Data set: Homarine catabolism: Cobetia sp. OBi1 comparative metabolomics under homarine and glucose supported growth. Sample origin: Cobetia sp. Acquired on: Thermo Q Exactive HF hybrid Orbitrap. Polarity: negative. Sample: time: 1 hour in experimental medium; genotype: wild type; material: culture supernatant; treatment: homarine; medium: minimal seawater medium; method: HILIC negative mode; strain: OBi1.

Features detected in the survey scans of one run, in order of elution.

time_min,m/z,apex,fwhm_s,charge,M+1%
2.93,173.082,9.0e4,15,-,-
2.93,188.093,6.9e4,11,-,-
2.93,185.082,4.9e4,6,-,-
2.94,157.991,2.0e5,16,-,-
2.94,265.896,9.3e4,11,-,-
2.94,121.971,6.4e4,8,-,-
2.94,358.132,4.9e4,6,-,-
2.96,87.008,9.3e4,11,-,-
2.96,61.027,9.1e4,29,-,-
2.96,130.057,7.1e4,14,-,-
2.97,65.013,1.7e5,5,-,-
2.97,145.051,1.7e5,6,-,-
2.97,126.952,1.1e5,13,-,-
2.97,107.024,8.9e4,13,-,-
2.97,205.025,8.7e4,46,-,-
2.97,270.045,7.9e4,21,-,-
2.97,136.015,6.7e4,10,-,-
2.97,241.218,6.3e4,12,-,-
2.97,412.059,5.5e4,9,-,-
2.99,270.009,7.3e4,14,-,-
2.99,115.003,5.9e4,29,-,-
2.99,277.072,5.5e4,6,-,-
3.00,123.011,9.2e4,35,-,-
3.00,153.030,7.9e4,43,-,-
3.00,97.040,5.7e4,11,-,-
3.02,129.971,1.1e5,15,-,-
3.02,448.181,6.9e4,7,-,-
3.03,336.328,3.6e5,142,-,-
3.03,182.996,7.1e4,20,-,-
3.03,71.013,6.4e4,10,-,-
3.05,174.954,1.2e5,32,-,-
3.05,136.051,1.2e5,10,-,-
3.05,135.987,1.1e5,22,-,-
3.05,134.994,1.0e5,18,-,-
3.05,138.067,8.5e4,13,-,-
3.05,157.086,7.4e4,15,-,-
3.05,474.287,6.8e4,22,-,-
3.06,201.012,7.3e4,17,-,-
3.08,164.986,3.6e5,22,-,-
3.08,248.024,1.9e5,20,-,-
